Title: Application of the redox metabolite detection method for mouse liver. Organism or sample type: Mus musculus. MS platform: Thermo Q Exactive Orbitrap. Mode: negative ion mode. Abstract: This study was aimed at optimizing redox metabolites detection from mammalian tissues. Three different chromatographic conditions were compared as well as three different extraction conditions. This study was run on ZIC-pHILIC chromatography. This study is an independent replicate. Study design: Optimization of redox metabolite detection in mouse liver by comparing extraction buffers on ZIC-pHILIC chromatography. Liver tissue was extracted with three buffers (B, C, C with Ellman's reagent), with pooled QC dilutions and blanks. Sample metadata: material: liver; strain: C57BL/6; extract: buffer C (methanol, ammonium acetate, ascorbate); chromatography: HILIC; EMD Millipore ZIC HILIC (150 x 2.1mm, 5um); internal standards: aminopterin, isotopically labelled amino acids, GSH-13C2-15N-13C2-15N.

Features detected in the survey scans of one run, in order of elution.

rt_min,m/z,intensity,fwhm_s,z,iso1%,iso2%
20.03,284.898,2.1e4,11,-,-,-
20.05,578.774,5.1e4,8,-,-,-
20.06,472.809,1.2e5,9,-,-,-
20.06,538.780,9.9e4,8,-,-,-
20.06,424.829,6.5e4,6,1,26,-
20.06,660.720,6.1e4,6,-,-,-
20.06,766.687,3.5e4,8,-,-,-
20.06,344.853,3.0e4,8,-,-,-
20.06,142.051,2.8e4,18,-,-,-
20.06,328.888,2.7e4,11,-,-,-
20.06,410.825,2.6e4,9,-,-,-
20.06,638.730,2.5e4,5,-,-,-
20.06,596.744,2.3e4,6,-,-,-
20.06,421.820,2.3e4,6,-,-,-
20.06,232.925,2.2e4,5,-,-,-
20.06,130.051,2.2e4,12,-,-,-
20.06,477.811,2.1e4,5,-,-,-
20.08,371.847,4.3e4,6,-,-,-
20.08,368.842,3.3e4,5,-,-,-
20.08,312.876,2.4e4,9,-,-,-
20.08,450.817,2.2e4,8,-,-,-
20.08,140.940,2.1e4,27,-,-,-
20.11,178.934,9.9e4,15,-,-,-
20.11,554.755,7.6e4,8,-,-,-
20.11,222.924,4.9e4,15,-,-,-
20.11,594.748,4.6e4,8,-,-,-
20.11,676.695,4.4e4,6,-,-,-
20.11,440.803,2.8e4,5,-,-,-
20.11,322.896,2.7e4,12,-,-,-
20.11,282.903,2.7e4,11,-,-,-
20.11,782.662,2.5e4,6,-,-,-
20.11,426.799,2.3e4,7,-,-,-
20.11,450.788,2.3e4,8,-,-,-
20.11,798.635,2.3e4,8,-,-,-
20.11,652.734,2.2e4,6,-,-,-
20.11,493.785,2.1e4,6,-,-,-
20.13,488.783,8.3e4,8,1,9,31
20.13,448.790,1.7e5,9,-,-,-
20.13,394.965,1.4e5,3,1,11,-
20.13,504.756,6.9e4,9,-,-,-
20.13,570.729,5.0e4,9,-,-,-
20.13,384.816,3.9e4,8,-,-,-
20.13,206.911,3.8e4,17,-,-,-
20.13,610.723,3.8e4,8,-,-,-
20.13,692.670,2.9e4,6,-,-,-
20.13,216.931,2.6e4,15,-,-,-
20.15,506.754,2.1e4,9,-,-,-
20.16,382.818,1.5e5,12,-,-,-
20.16,238.889,3.6e4,14,-,-,-
20.16,153.092,2.7e4,59,-,-,-
20.16,93.018,2.2e4,6,-,-,-
20.16,626.697,2.0e4,9,-,-,-
20.19,464.764,1.2e5,11,1,12,33
20.19,262.878,5.1e4,14,-,-,-
20.19,482.736,4.5e4,22,-,-,-
20.19,830.582,3.1e4,6,-,-,-
20.19,564.721,2.4e4,5,-,-,-
20.19,642.671,2.1e4,11,-,-,-
20.20,604.675,2.1e4,15,-,-,-
20.21,398.792,1.6e5,17,-,-,-
20.21,586.703,6.4e4,11,-,-,-
20.21,520.730,6.0e4,11,-,-,-
20.21,344.824,4.7e4,17,-,-,-
20.21,522.727,3.1e4,5,-,-,-
20.21,724.617,2.6e4,9,-,-,-
20.21,846.558,2.4e4,8,-,-,-
20.21,145.123,2.3e4,20,-,-,-
20.21,131.071,2.2e4,6,-,-,-
20.21,360.837,2.0e4,11,-,-,-
20.23,480.738,1.2e5,21,-,-,-
20.24,222.885,1.1e5,36,-,-,-
20.24,602.677,5.2e4,15,-,-,-
20.24,376.801,2.5e4,12,-,-,-
20.24,93.019,2.4e4,6,-,-,-
20.26,400.790,4.6e4,17,-,-,-
20.26,580.696,2.9e4,17,-,-,-
20.26,862.533,2.5e4,9,-,-,-
20.26,221.155,2.3e4,6,-,-,-
20.26,125.061,2.3e4,26,-,-,-
20.26,221.891,2.2e4,12,-,-,-
20.26,116.072,2.1e4,15,-,-,-
20.29,618.652,6.3e4,27,-,-,-
20.29,536.704,6.3e4,20,-,-,-
20.29,740.592,3.2e4,18,-,-,-
20.29,298.877,3.1e4,15,-,-,-
20.29,658.645,2.5e4,9,-,-,-
20.29,742.589,2.1e4,9,-,-,-
20.31,139.976,1.8e5,12,-,-,-
20.31,157.051,2.1e4,20,-,-,-
20.34,224.166,3.2e4,15,-,-,-
20.34,718.608,3.0e4,42,-,-,-
20.34,126.020,2.3e4,18,-,-,-
20.34,116.080,2.1e4,15,-,-,-
20.36,416.764,7.1e4,42,-,-,-
20.36,620.650,4.1e4,11,-,-,-
20.36,674.620,2.6e4,9,-,-,-
20.36,878.506,2.4e4,12,-,-,-
20.36,376.811,2.1e4,44,-,-,-
20.39,116.035,2.4e4,30,-,-,-
20.39,141.974,2.4e4,27,-,-,-
20.39,452.763,2.3e4,3,-,-,-
20.41,554.677,3.6e4,39,-,-,-
20.41,90.028,2.2e4,9,-,-,-
20.41,112.999,2.2e4,44,-,-,-
20.44,360.798,8.3e4,48,-,-,-
20.44,207.139,2.3e4,29,-,-,-
20.44,896.476,2.2e4,14,-,-,-
20.46,237.865,3.9e4,28,-,-,-
20.46,856.521,2.6e4,17,-,-,-
20.46,438.772,2.5e4,31,-,-,-
20.46,169.098,2.3e4,30,-,-,-
20.46,260.906,2.2e4,26,-,-,-
20.46,162.954,2.1e4,15,-,-,-
20.48,376.772,1.0e5,32,-,-,-
20.49,74.968,9.6e4,35,-,-,-
20.49,552.677,6.3e4,37,-,-,-
20.49,134.970,3.6e4,41,-,-,-
20.49,116.964,3.3e4,8,-,-,-
20.49,218.914,2.5e4,33,-,-,-
20.51,414.766,1.8e5,43,1,4,-
20.51,496.712,1.5e5,41,-,-,-
20.51,498.710,8.2e4,41,-,-,-
20.51,436.774,7.9e4,32,-,-,-
20.51,156.914,6.5e4,30,-,-,-
20.51,636.624,4.9e4,32,-,-,-
20.51,756.567,3.3e4,27,-,-,-
20.51,894.479,3.0e4,30,-,-,-
20.51,228.205,2.3e4,12,-,-,-
20.51,93.019,2.2e4,6,-,-,-
20.51,201.113,2.1e4,8,-,-,-
20.53,392.785,3.1e4,32,-,-,-
20.54,432.738,8.1e4,31,-,-,-
20.54,634.626,7.3e4,35,-,-,-
20.54,912.451,2.5e4,11,-,-,-
20.54,788.515,2.1e4,11,-,-,-
20.56,254.872,4.4e4,35,-,-,-
20.56,216.916,1.7e5,36,-,-,-
20.56,96.977,5.5e4,50,-,-,-
20.56,598.667,3.4e4,34,-,-,-
20.56,476.729,3.3e4,6,-,-,-
20.56,772.540,3.2e4,29,-,-,-
20.56,570.651,2.8e4,24,-,-,-
20.56,616.641,2.2e4,7,-,-,-
20.58,614.642,2.9e4,28,-,-,-
20.59,172.926,9.7e4,33,-,-,-
20.59,338.816,6.2e4,33,-,-,-
20.59,736.581,3.0e4,27,-,-,-
20.59,774.539,3.0e4,17,-,-,-
20.59,910.452,2.8e4,18,-,-,-
20.59,221.155,2.6e4,16,-,-,-
20.59,166.015,2.5e4,11,-,-,-
20.61,430.740,1.8e5,29,-,-,-
20.61,294.826,1.3e5,34,-,-,-
20.61,162.948,9.1e4,38,-,-,-
20.61,514.684,8.1e4,28,-,-,-
20.61,200.903,6.4e4,33,-,-,-
20.61,612.644,6.2e4,27,1,12,-
20.61,118.964,4.6e4,42,-,-,-
20.61,734.582,3.6e4,33,-,-,-
20.61,116.964,3.4e4,8,-,-,-
20.61,652.598,3.3e4,24,-,-,-
20.61,142.051,2.6e4,18,-,-,-
20.61,516.682,2.4e4,6,-,-,-
20.61,874.495,2.4e4,30,-,-,-
20.61,752.557,2.3e4,17,-,-,-
20.61,157.051,2.3e4,20,-,-,-
20.64,512.686,1.5e5,29,-,-,-
20.64,474.731,5.8e4,27,-,-,-
20.64,568.653,3.8e4,24,-,-,-
20.64,872.497,3.0e4,26,-,-,-
20.64,298.862,2.9e4,13,-,-,-
20.64,396.797,2.2e4,37,-,-,-
20.66,650.599,5.4e4,26,-,-,-
20.66,294.135,4.4e4,46,-,-,-
20.66,117.963,4.4e4,42,-,-,-
20.66,458.757,4.0e4,15,-,-,-
20.66,161.953,3.3e4,38,-,-,-
20.66,149.010,2.3e4,20,-,-,-
20.66,692.592,2.0e4,12,-,-,-
20.68,336.818,1.8e5,34,-,-,-
20.69,394.966,1.4e5,5,1,14,9
20.69,97.984,2.9e4,33,-,-,-
20.69,420.800,2.4e4,10,-,-,-
20.69,712.600,2.3e4,15,-,-,-
20.69,166.041,2.1e4,57,-,-,-
20.71,153.092,2.1e4,8,-,-,-
20.74,596.669,5.7e4,39,-,-,-
20.74,122.033,3.3e4,21,-,-,-
20.76,896.477,2.5e4,6,-,-,-
20.76,856.522,2.0e4,14,-,-,-
20.81,232.905,3.3e4,24,-,-,-
20.84,220.147,3.8e4,8,-,-,-
20.89,336.809,3.0e4,13,-,-,-
20.89,432.921,2.9e4,5,-,-,-
